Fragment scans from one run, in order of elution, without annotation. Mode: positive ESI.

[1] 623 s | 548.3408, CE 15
* 122.928 (46)
* 196.032 (66)
* 210.998 (54)
* 216.839 (51)
* 258.821 (51)
* 261.023 (100)
* 298.349 (57)
* 326.089 (60)
* 357.154 (54)
* 367.151 (57)
* 383.321 (66)
* 395.862 (54)
* 446.113 (63)
* 472.284 (57)
* 499.367 (63)
* 504.827 (49)
* 529.768 (57)
* 545.843 (74)

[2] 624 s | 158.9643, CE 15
* 106.052 (86)
* 119.062 (73)
* 123.079 (100)
* 134.098 (100)
* 157.089 (68)

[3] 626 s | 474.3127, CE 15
* 155.109 (100)
* 224.033 (24)
* 238.044 (15)
* 254.855 (11)
* 269.850 (22)
* 270.845 (15)
* 281.316 (11)
* 306.123 (11)
* 331.929 (15)
* 337.731 (13)
* 367.939 (17)
* 383.301 (33)
* 397.166 (17)
* 420.691 (16)
* 425.257 (11)
* 428.798 (16)
* 461.800 (15)
* 466.480 (18)

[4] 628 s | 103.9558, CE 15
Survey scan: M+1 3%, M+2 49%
* 102.633 (100)

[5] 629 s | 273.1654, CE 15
* 108.055 (63)
* 158.011 (66)
* 170.096 (39)
* 173.117 (49)
* 176.108 (59)
* 176.143 (56)
* 180.083 (90)
* 187.083 (100)
* 188.146 (44)
* 189.218 (44)
* 192.150 (71)
* 196.107 (98)
* 200.139 (37)
* 214.134 (51)
* 216.116 (41)
* 217.104 (83)
* 257.137 (46)
* 273.168 (56)

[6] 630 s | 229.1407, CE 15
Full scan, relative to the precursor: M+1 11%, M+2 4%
* 111.889 (100)
* 127.843 (74)
* 140.854 (53)
* 148.092 (68)
* 149.059 (57)
* 149.095 (55)
* 161.080 (51)
* 164.855 (64)
* 166.073 (62)
* 175.106 (89)
* 181.162 (74)
* 182.045 (66)
* 184.024 (60)
* 189.802 (64)
* 192.056 (89)
* 212.888 (87)
* 217.849 (55)
* 223.911 (55)

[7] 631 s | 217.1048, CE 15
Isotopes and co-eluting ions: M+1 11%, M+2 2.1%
* 117.064 (25)
* 120.084 (23)
* 122.085 (23)
* 134.095 (18)
* 134.100 (27)
* 135.101 (27)
* 137.079 (21)
* 144.081 (62)
* 147.090 (53)
* 161.088 (59)
* 161.849 (31)
* 177.049 (24)
* 177.113 (36)
* 179.126 (41)
* 187.123 (29)
* 217.106 (100)

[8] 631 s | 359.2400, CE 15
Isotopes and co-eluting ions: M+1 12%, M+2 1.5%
* 135.106 (3)
* 158.098 (4)
* 165.963 (5)
* 185.107 (4)
* 248.079 (6)
* 255.223 (7)
* 278.176 (10)
* 301.103 (4)
* 310.267 (8)
* 319.853 (5)
* 344.209 (7)
* 348.262 (4)
* 359.241 (100)

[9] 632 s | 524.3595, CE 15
* 136.048 (10)
* 142.970 (10)
* 175.849 (9)
* 184.983 (9)
* 185.987 (11)
* 252.876 (12)
* 301.145 (31)
* 341.147 (16)
* 348.057 (11)
* 352.374 (12)
* 376.203 (13)
* 418.331 (16)
* 475.089 (10)
* 480.397 (14)
* 493.738 (18)
* 516.277 (10)
* 521.915 (10)
* 524.354 (100)

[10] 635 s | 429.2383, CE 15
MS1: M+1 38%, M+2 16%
* 158.968 (34)
* 163.075 (27)
* 170.943 (65)
* 171.867 (32)
* 186.184 (51)
* 192.242 (76)
* 272.113 (52)
* 309.274 (27)
* 311.222 (35)
* 311.294 (96)
* 312.283 (64)
* 312.297 (100)
* 338.711 (51)
* 371.243 (39)
* 397.207 (37)
* 402.140 (46)
* 406.755 (61)
* 412.395 (32)

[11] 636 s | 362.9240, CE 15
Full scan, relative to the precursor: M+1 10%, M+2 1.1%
* 132.100 (76)
* 175.139 (44)
* 200.080 (100)
* 202.884 (59)
* 250.144 (47)
* 251.052 (50)

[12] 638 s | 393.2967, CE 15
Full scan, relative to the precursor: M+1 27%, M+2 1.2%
* 194.160 (47)
* 197.054 (47)
* 201.823 (75)
* 236.798 (44)
* 259.840 (69)
* 260.718 (51)
* 270.836 (48)
* 302.110 (43)
* 319.995 (48)
* 343.123 (47)
* 343.888 (44)
* 344.315 (93)
* 350.657 (43)
* 357.112 (56)
* 380.470 (52)
* 382.074 (100)
* 384.867 (79)
* 393.293 (68)

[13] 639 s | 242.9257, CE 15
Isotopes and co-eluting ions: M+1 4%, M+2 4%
* 103.055 (75)
* 124.090 (68)
* 125.073 (45)
* 131.048 (58)
* 134.072 (100)
* 158.091 (38)
* 160.085 (60)
* 161.108 (38)
* 162.115 (40)
* 164.186 (50)
* 174.089 (43)
* 175.100 (67)
* 187.095 (70)
* 197.085 (48)
* 202.123 (98)
* 205.973 (70)
* 219.114 (43)
* 231.986 (48)

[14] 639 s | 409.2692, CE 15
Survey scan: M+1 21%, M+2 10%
* 151.069 (25)
* 167.086 (34)
* 184.078 (84)
* 215.116 (27)
* 216.920 (30)
* 217.081 (42)
* 221.115 (39)
* 236.868 (28)
* 255.183 (33)
* 301.142 (100)
* 323.042 (33)
* 327.185 (27)
* 339.372 (27)
* 362.193 (25)
* 370.760 (25)

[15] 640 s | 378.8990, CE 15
* 173.072 (54)
* 188.083 (64)
* 225.222 (100)
* 231.147 (100)
* 309.129 (60)

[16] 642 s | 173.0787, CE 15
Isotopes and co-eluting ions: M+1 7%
* 118.066 (60)
* 130.067 (79)
* 132.080 (58)
* 137.095 (64)
* 145.075 (45)
* 146.094 (52)
* 147.106 (42)
* 157.067 (100)
* 157.083 (60)
* 161.099 (67)
* 161.111 (55)

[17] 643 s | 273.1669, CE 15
* 125.082 (9)
* 132.080 (11)
* 133.105 (18)
* 137.907 (16)
* 141.052 (17)
* 146.084 (11)
* 151.072 (8)
* 152.059 (11)
* 162.050 (14)
* 172.077 (15)
* 172.082 (15)
* 172.115 (8)
* 181.087 (9)
* 225.130 (9)
* 239.166 (14)
* 244.300 (9)
* 249.046 (9)
* 273.167 (100)

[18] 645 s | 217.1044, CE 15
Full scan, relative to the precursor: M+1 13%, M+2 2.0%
* 107.894 (40)
* 112.135 (68)
* 115.057 (49)
* 129.905 (41)
* 130.911 (40)
* 136.986 (57)
* 143.995 (38)
* 164.825 (57)
* 173.105 (47)
* 187.858 (37)
* 188.090 (59)
* 195.908 (37)
* 197.015 (100)
* 201.139 (36)
* 212.960 (49)
* 213.070 (37)
* 215.211 (49)
* 217.104 (70)

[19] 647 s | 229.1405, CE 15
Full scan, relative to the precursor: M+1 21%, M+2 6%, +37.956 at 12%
* 101.038 (20)
* 110.072 (74)
* 122.903 (27)
* 125.090 (22)
* 131.058 (24)
* 143.076 (42)
* 148.086 (31)
* 149.091 (27)
* 150.105 (42)
* 171.078 (31)
* 174.107 (23)
* 174.127 (100)
* 174.132 (28)
* 175.086 (36)
* 185.108 (31)
* 190.106 (38)
* 211.123 (40)
* 214.049 (23)

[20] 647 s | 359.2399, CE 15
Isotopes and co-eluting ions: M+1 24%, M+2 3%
* 118.068 (4)
* 119.084 (3)
* 121.090 (5)
* 163.100 (4)
* 167.102 (11)
* 224.027 (7)
* 247.088 (5)
* 265.036 (4)
* 284.063 (5)
* 301.146 (4)
* 315.145 (9)
* 337.342 (6)
* 340.327 (6)
* 359.240 (100)

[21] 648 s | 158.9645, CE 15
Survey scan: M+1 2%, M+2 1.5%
* 100.077 (68)
* 117.057 (100)
* 123.079 (77)
* 143.074 (96)
* 143.078 (68)
* 144.102 (55)
* 145.072 (48)
* 156.078 (52)

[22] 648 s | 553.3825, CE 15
* 199.134 (75)
* 227.198 (32)
* 280.958 (37)
* 310.683 (44)
* 313.676 (34)
* 357.744 (32)
* 387.278 (36)
* 389.045 (49)
* 484.855 (39)
* 499.380 (25)
* 534.837 (25)
* 551.643 (63)
* 553.381 (100)

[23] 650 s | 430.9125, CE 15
* 107.991 (18)
* 144.928 (13)
* 147.966 (9)
* 148.031 (10)
* 179.231 (8)
* 196.033 (10)
* 204.133 (19)
* 206.114 (14)
* 226.954 (11)
* 248.818 (10)
* 262.044 (12)
* 268.094 (8)
* 289.920 (12)
* 309.792 (18)
* 311.290 (100)
* 312.299 (16)
* 325.801 (13)
* 352.091 (9)

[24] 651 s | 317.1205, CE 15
* 120.894 (36)
* 156.028 (51)
* 159.806 (36)
* 170.082 (28)
* 184.884 (34)
* 184.890 (28)
* 186.101 (45)
* 196.037 (28)
* 199.111 (53)
* 215.081 (26)
* 223.122 (28)
* 229.079 (45)
* 270.209 (60)
* 292.348 (100)
* 317.118 (73)

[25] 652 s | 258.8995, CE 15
* 144.079 (59)
* 145.065 (41)
* 149.095 (54)
* 157.092 (76)
* 159.101 (59)
* 160.086 (43)
* 160.109 (43)
* 167.072 (100)
* 172.111 (76)
* 175.088 (57)
* 178.039 (70)
* 187.103 (59)
* 226.113 (70)
* 245.110 (70)

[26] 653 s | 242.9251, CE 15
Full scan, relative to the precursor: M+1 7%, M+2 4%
* 109.988 (39)
* 119.114 (36)
* 124.086 (100)
* 127.072 (33)
* 132.083 (43)
* 136.882 (35)
* 148.086 (32)
* 155.858 (60)
* 163.097 (38)
* 186.038 (37)
* 186.128 (37)
* 187.083 (46)
* 189.046 (38)
* 189.099 (36)
* 218.196 (33)
* 224.759 (38)
* 226.217 (57)
* 241.091 (54)

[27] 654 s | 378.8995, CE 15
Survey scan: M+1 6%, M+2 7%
* 165.150 (40)
* 171.063 (39)
* 174.049 (40)
* 186.915 (33)
* 224.056 (53)
* 242.842 (68)
* 242.989 (35)
* 244.934 (35)
* 268.946 (51)
* 281.872 (96)
* 299.026 (37)
* 321.688 (35)
* 321.830 (35)
* 326.063 (47)
* 331.873 (100)
* 335.372 (70)
* 348.157 (58)
* 356.065 (81)

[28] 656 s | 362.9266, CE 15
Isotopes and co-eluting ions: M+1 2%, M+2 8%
* 118.079 (44)
* 121.096 (59)
* 121.102 (100)
* 137.096 (69)
* 158.963 (75)
* 162.135 (84)
* 163.072 (84)
* 223.909 (59)
* 308.029 (88)

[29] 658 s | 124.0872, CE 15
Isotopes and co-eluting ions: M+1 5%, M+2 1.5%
* 120.125 (48)
* 124.088 (100)

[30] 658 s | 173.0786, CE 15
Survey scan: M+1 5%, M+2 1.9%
* 115.052 (33)
* 117.058 (72)
* 118.038 (39)
* 134.085 (41)
* 142.087 (100)
* 143.073 (57)
* 149.089 (83)
* 159.104 (33)
* 161.108 (50)

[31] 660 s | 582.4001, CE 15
* 157.928 (4)
* 158.965 (7)
* 161.022 (4)
* 176.041 (4)
* 231.042 (3)
* 272.887 (3)
* 281.021 (3)
* 311.295 (4)
* 311.839 (4)
* 360.922 (3)
* 404.336 (9)
* 412.288 (6)
* 464.957 (5)
* 513.389 (4)
* 534.733 (4)
* 555.279 (6)
* 570.247 (5)
* 582.402 (100)

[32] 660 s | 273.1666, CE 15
* 120.082 (50)
* 148.111 (74)
* 149.116 (47)
* 160.111 (31)
* 165.114 (26)
* 175.129 (39)
* 178.119 (43)
* 180.080 (32)
* 196.075 (22)
* 200.143 (26)
* 273.167 (100)

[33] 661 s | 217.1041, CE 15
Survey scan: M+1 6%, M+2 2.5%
* 115.054 (47)
* 118.040 (46)
* 120.081 (69)
* 121.834 (65)
* 122.850 (87)
* 135.094 (54)
* 136.102 (75)
* 141.931 (94)
* 144.146 (65)
* 149.954 (58)
* 157.111 (44)
* 161.072 (56)
* 172.022 (60)
* 175.983 (77)
* 176.023 (56)
* 177.043 (71)
* 177.050 (44)
* 178.141 (100)

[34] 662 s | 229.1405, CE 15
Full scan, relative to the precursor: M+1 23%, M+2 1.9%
* 132.080 (33)
* 148.079 (44)
* 158.056 (51)
* 158.096 (35)
* 164.084 (42)
* 170.101 (44)
* 171.092 (44)
* 172.071 (79)
* 172.089 (100)
* 174.130 (60)
* 186.104 (60)
* 191.089 (60)
* 200.120 (58)
* 200.143 (35)
* 202.100 (33)
* 204.123 (42)
* 229.143 (72)

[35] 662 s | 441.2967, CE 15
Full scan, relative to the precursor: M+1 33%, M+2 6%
* 135.942 (63)
* 158.023 (35)
* 160.005 (29)
* 191.045 (35)
* 193.213 (46)
* 231.213 (35)
* 232.897 (42)
* 254.134 (63)
* 267.092 (69)
* 277.334 (38)
* 303.251 (52)
* 315.156 (42)
* 344.993 (46)
* 355.989 (71)
* 373.126 (48)
* 401.220 (38)
* 435.358 (37)
* 441.292 (100)

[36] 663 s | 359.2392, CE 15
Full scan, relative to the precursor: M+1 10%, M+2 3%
* 105.068 (4)
* 113.910 (4)
* 134.066 (9)
* 156.986 (3)
* 158.962 (4)
* 160.854 (3)
* 191.031 (3)
* 201.103 (3)
* 246.854 (3)
* 251.113 (3)
* 255.150 (10)
* 257.303 (2)
* 277.730 (3)
* 279.121 (3)
* 306.162 (4)
* 313.204 (6)
* 315.201 (3)
* 359.240 (100)

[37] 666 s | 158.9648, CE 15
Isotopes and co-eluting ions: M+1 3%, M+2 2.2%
* 100.098 (16)
* 102.137 (23)
* 104.121 (17)
* 106.961 (38)
* 112.050 (29)
* 115.144 (17)
* 116.059 (100)
* 120.888 (15)
* 125.952 (24)
* 126.131 (24)
* 128.839 (18)
* 142.917 (19)
* 144.190 (33)
* 144.926 (16)
* 145.074 (34)
* 145.955 (20)
* 157.086 (18)
* 157.091 (16)

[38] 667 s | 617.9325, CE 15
* 143.057 (35)
* 144.079 (46)
* 177.112 (36)
* 188.104 (40)
* 215.128 (38)
* 260.903 (38)
* 296.842 (46)
* 324.899 (36)
* 328.256 (36)
* 346.159 (44)
* 372.046 (40)
* 375.131 (56)
* 441.500 (65)
* 444.112 (62)
* 447.740 (100)
* 466.368 (57)
* 596.411 (49)
* 601.459 (36)

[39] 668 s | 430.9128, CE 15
* 103.013 (27)
* 126.055 (32)
* 158.030 (19)
* 158.960 (35)
* 158.965 (47)
* 160.903 (32)
* 311.292 (100)
* 312.799 (20)
* 350.838 (22)
* 355.406 (24)
* 359.918 (22)
* 372.854 (35)
* 373.124 (40)

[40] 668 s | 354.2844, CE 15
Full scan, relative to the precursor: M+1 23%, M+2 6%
* 132.084 (41)
* 159.092 (57)
* 188.117 (41)
* 210.938 (41)
* 231.122 (59)
* 306.142 (100)
* 314.291 (62)

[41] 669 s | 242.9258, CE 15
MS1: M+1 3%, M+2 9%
* 104.131 (56)
* 106.026 (68)
* 123.852 (45)
* 125.000 (78)
* 132.078 (50)
* 145.165 (64)
* 147.195 (44)
* 155.066 (52)
* 162.140 (78)
* 172.117 (100)
* 173.122 (45)
* 182.097 (69)
* 201.050 (48)
* 201.240 (59)
* 204.894 (42)
* 213.205 (91)
* 214.054 (42)
* 238.913 (50)

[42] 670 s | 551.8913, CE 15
* 146.019 (53)
* 199.081 (58)
* 226.038 (49)
* 315.163 (46)
* 322.272 (86)
* 337.719 (77)
* 356.918 (60)
* 377.409 (53)
* 379.831 (49)
* 395.971 (53)
* 402.421 (74)
* 404.063 (100)
* 437.486 (74)
* 477.897 (67)
* 507.275 (46)
* 509.571 (67)
* 515.614 (53)
* 537.716 (79)

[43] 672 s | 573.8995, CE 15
* 111.045 (42)
* 111.924 (44)
* 158.965 (35)
* 185.891 (98)
* 189.051 (63)
* 196.033 (37)
* 214.842 (77)
* 350.361 (42)
* 355.148 (35)
* 372.059 (65)
* 373.118 (51)
* 383.850 (100)
* 441.300 (67)
* 456.321 (65)
* 507.336 (42)
* 531.297 (79)
* 532.311 (42)
* 542.850 (58)

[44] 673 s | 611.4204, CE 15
* 175.827 (15)
* 183.977 (14)
* 267.228 (18)
* 291.042 (13)
* 294.356 (14)
* 309.821 (13)
* 355.068 (22)
* 357.070 (12)
* 362.767 (11)
* 393.731 (12)
* 412.066 (14)
* 415.147 (12)
* 418.788 (12)
* 428.021 (12)
* 438.373 (12)
* 548.461 (19)
* 550.623 (13)
* 611.422 (100)

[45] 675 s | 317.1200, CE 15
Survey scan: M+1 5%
* 146.095 (30)
* 180.176 (23)
* 182.086 (26)
* 188.094 (23)
* 200.134 (28)
* 202.892 (42)
* 261.135 (26)
* 278.132 (22)
* 317.120 (100)

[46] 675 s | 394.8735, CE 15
* 106.949 (53)
* 124.931 (47)
* 160.078 (92)
* 173.079 (79)
* 202.892 (52)
* 349.233 (100)

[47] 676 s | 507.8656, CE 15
* 226.068 (78)
* 244.940 (52)
* 251.103 (89)
* 269.247 (74)
* 373.031 (52)
* 378.246 (100)
* 443.314 (78)

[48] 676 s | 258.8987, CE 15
* 109.077 (59)
* 138.111 (53)
* 148.086 (41)
* 160.860 (46)
* 161.107 (54)
* 174.126 (38)
* 191.058 (38)
* 195.104 (41)
* 198.088 (51)
* 200.934 (57)
* 201.110 (41)
* 214.159 (65)
* 215.083 (57)
* 227.114 (100)

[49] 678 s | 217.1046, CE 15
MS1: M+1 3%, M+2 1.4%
* 103.094 (23)
* 115.880 (51)
* 118.066 (100)
* 147.094 (43)
* 151.099 (34)
* 162.127 (52)
* 172.091 (26)
* 173.082 (39)
* 174.988 (25)
* 191.129 (28)
* 206.975 (25)
* 214.119 (30)
* 217.106 (31)

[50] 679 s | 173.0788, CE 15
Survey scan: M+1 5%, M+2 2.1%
* 103.052 (46)
* 110.070 (29)
* 116.061 (42)
* 117.056 (31)
* 118.066 (58)
* 129.047 (32)
* 132.081 (50)
* 132.086 (71)
* 135.092 (38)
* 147.088 (56)
* 157.090 (100)
* 158.097 (35)

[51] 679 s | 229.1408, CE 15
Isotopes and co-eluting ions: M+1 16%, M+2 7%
* 101.079 (37)
* 119.059 (55)
* 119.088 (58)
* 123.079 (52)
* 131.078 (43)
* 147.101 (43)
* 149.083 (100)
* 151.069 (75)
* 155.147 (62)
* 173.090 (35)
* 174.101 (37)
* 174.133 (35)
* 174.949 (45)
* 184.091 (72)
* 191.131 (68)
* 196.085 (42)
* 202.141 (37)
* 229.143 (43)

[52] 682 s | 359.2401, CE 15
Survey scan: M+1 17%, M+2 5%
* 132.080 (7)
* 172.071 (5)
* 180.962 (4)
* 204.139 (5)
* 215.105 (5)
* 264.837 (5)
* 268.305 (4)
* 271.152 (8)
* 271.229 (10)
* 282.819 (6)
* 287.981 (5)
* 296.023 (10)
* 301.904 (8)
* 315.156 (8)
* 333.376 (6)
* 348.749 (9)
* 355.182 (4)
* 359.237 (100)

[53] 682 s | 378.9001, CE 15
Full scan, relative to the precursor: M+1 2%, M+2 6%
* 117.069 (45)
* 132.148 (38)
* 147.162 (34)
* 172.090 (45)
* 184.893 (52)
* 184.979 (33)
* 236.100 (24)
* 266.069 (40)
* 309.127 (26)
* 310.182 (67)
* 338.889 (33)
* 341.102 (100)
* 373.148 (38)

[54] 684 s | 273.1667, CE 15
* 133.065 (18)
* 140.016 (16)
* 156.140 (14)
* 170.955 (21)
* 174.101 (11)
* 181.083 (35)
* 185.129 (11)
* 188.083 (14)
* 188.142 (14)
* 189.097 (22)
* 189.115 (19)
* 200.143 (23)
* 202.108 (26)
* 214.121 (18)
* 216.122 (16)
* 218.132 (17)
* 231.103 (16)
* 273.168 (100)

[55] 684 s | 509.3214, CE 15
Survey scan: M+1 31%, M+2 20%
* 157.872 (70)
* 198.950 (70)
* 255.033 (74)
* 328.052 (59)
* 443.315 (100)

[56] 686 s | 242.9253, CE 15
* 108.121 (52)
* 120.081 (52)
* 132.890 (52)
* 139.915 (48)
* 140.023 (46)
* 147.024 (100)
* 155.101 (58)
* 158.046 (85)
* 162.097 (60)
* 170.168 (56)
* 172.112 (71)
* 187.098 (58)
* 202.230 (48)
* 211.962 (60)
* 222.189 (44)
* 223.190 (92)
* 235.825 (71)
* 238.999 (48)

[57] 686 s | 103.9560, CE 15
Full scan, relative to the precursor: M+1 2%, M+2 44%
* 102.079 (100)

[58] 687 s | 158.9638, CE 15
* 106.004 (76)
* 146.080 (73)
* 147.058 (100)

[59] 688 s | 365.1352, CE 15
* 144.926 (42)
* 168.082 (100)
* 169.175 (39)
* 215.025 (76)
* 228.987 (45)
* 232.089 (71)
* 267.127 (45)
* 313.779 (84)
* 355.287 (66)
* 365.130 (55)

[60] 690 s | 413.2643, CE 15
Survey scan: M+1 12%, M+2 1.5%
* 118.970 (23)
* 134.016 (26)
* 171.978 (23)
* 195.116 (23)
* 198.015 (26)
* 286.987 (26)
* 290.132 (36)
* 313.055 (28)
* 313.095 (39)
* 349.175 (23)
* 357.145 (22)
* 361.169 (54)
* 368.260 (21)
* 382.947 (36)
* 389.212 (30)
* 405.776 (32)
* 409.822 (34)
* 413.263 (100)

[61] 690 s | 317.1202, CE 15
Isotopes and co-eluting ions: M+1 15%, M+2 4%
* 135.094 (52)
* 144.079 (35)
* 171.106 (31)
* 176.111 (37)
* 181.063 (77)
* 189.947 (38)
* 209.099 (54)
* 261.147 (52)
* 274.000 (33)
* 288.879 (60)
* 310.702 (100)
* 317.116 (35)

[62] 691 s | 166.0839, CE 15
* 109.043 (41)
* 109.078 (47)
* 121.089 (32)
* 124.089 (78)
* 129.069 (38)
* 149.106 (41)
* 153.065 (100)
* 154.057 (41)
* 155.074 (61)

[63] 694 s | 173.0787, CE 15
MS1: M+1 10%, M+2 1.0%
* 106.065 (28)
* 116.062 (46)
* 122.128 (36)
* 124.041 (52)
* 128.000 (25)
* 132.079 (25)
* 135.064 (100)
* 144.079 (29)
* 145.086 (31)
* 147.081 (29)
* 159.092 (31)
* 173.082 (42)

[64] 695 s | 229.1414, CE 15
* 108.070 (43)
* 109.078 (83)
* 122.933 (33)
* 124.088 (47)
* 131.071 (43)
* 135.092 (67)
* 148.087 (79)
* 170.071 (67)
* 174.116 (67)
* 174.130 (49)
* 177.017 (67)
* 188.106 (45)
* 189.121 (36)
* 198.098 (45)
* 200.142 (60)
* 213.118 (48)
* 216.054 (48)
* 229.141 (100)

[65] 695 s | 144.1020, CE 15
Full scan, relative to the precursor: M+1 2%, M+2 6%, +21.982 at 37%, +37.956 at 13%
* 121.076 (24)
* 144.103 (100)

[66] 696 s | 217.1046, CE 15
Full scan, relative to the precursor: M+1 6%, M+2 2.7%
* 115.054 (24)
* 123.056 (66)
* 133.077 (37)
* 145.869 (100)
* 147.095 (25)
* 149.029 (25)
* 152.061 (24)
* 158.068 (32)
* 159.050 (66)
* 159.089 (68)
* 160.089 (41)
* 163.090 (24)
* 172.100 (47)
* 176.091 (41)
* 178.132 (47)
* 202.198 (39)
* 203.129 (54)
* 217.104 (51)

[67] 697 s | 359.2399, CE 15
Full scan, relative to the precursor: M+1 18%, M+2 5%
* 135.154 (15)
* 184.910 (10)
* 186.074 (11)
* 194.145 (16)
* 199.915 (18)
* 211.947 (11)
* 254.275 (8)
* 268.299 (10)
* 272.748 (14)
* 273.062 (10)
* 275.836 (13)
* 296.042 (11)
* 316.076 (10)
* 334.250 (12)
* 344.963 (13)
* 352.010 (10)
* 353.705 (9)
* 359.239 (100)

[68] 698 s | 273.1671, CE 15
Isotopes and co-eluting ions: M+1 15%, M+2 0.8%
* 118.066 (24)
* 139.055 (21)
* 139.062 (22)
* 145.076 (17)
* 147.093 (31)
* 147.117 (21)
* 149.079 (16)
* 154.101 (24)
* 155.079 (26)
* 167.088 (31)
* 174.103 (16)
* 174.130 (26)
* 215.118 (20)
* 217.158 (28)
* 231.124 (16)
* 236.803 (18)
* 267.067 (33)
* 273.168 (100)

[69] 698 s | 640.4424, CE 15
* 184.032 (13)
* 232.892 (17)
* 283.261 (73)
* 365.321 (14)
* 371.155 (17)
* 397.076 (13)
* 420.274 (15)
* 436.024 (18)
* 446.667 (15)
* 457.259 (13)
* 494.427 (13)
* 541.134 (21)
* 595.715 (17)
* 610.684 (21)
* 614.414 (15)
* 615.337 (37)
* 630.724 (18)
* 640.441 (100)

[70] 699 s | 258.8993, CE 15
* 120.080 (54)
* 128.063 (69)
* 130.065 (58)
* 130.175 (54)
* 137.108 (73)
* 158.201 (58)
* 161.108 (69)
* 187.074 (77)
* 197.124 (58)
* 200.084 (100)
* 201.113 (54)
* 216.126 (69)

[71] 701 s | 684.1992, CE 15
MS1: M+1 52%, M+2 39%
* 147.067 (15)
* 207.034 (35)
* 208.030 (17)
* 209.031 (19)
* 221.085 (83)
* 266.999 (25)
* 281.050 (43)
* 324.986 (15)
* 341.018 (100)
* 342.017 (53)
* 343.015 (21)
* 355.070 (27)
* 356.069 (53)
* 398.330 (15)
* 429.087 (58)
* 430.094 (32)
* 524.540 (19)
* 684.201 (26)

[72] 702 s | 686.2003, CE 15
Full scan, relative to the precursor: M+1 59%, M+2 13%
* 207.032 (33)
* 221.085 (74)
* 222.084 (41)
* 241.102 (32)
* 267.002 (48)
* 283.046 (36)
* 324.983 (28)
* 330.405 (38)
* 341.010 (99)
* 342.015 (33)
* 342.022 (98)
* 355.069 (100)
* 356.072 (33)
* 357.071 (47)
* 416.035 (30)
* 429.081 (33)
* 429.088 (56)
* 430.094 (34)

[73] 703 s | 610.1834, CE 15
* 147.066 (29)
* 221.085 (57)
* 265.019 (14)
* 266.999 (98)
* 267.996 (22)
* 281.049 (74)
* 282.053 (23)
* 285.008 (21)
* 299.063 (11)
* 326.968 (11)
* 327.967 (11)
* 355.068 (100)
* 355.077 (28)
* 356.068 (37)
* 357.077 (10)
* 384.951 (12)
* 400.983 (37)
* 415.035 (13)

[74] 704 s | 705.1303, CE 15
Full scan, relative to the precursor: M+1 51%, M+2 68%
* 160.900 (9)
* 233.109 (9)
* 234.958 (9)
* 234.976 (9)
* 238.907 (8)
* 265.869 (10)
* 411.017 (7)
* 415.931 (7)
* 422.387 (8)
* 422.940 (9)
* 503.881 (7)
* 511.546 (8)
* 559.462 (8)
* 586.434 (7)
* 638.244 (9)
* 638.965 (15)
* 645.037 (9)
* 705.127 (100)

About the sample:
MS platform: Waters SYNAPT G2-S
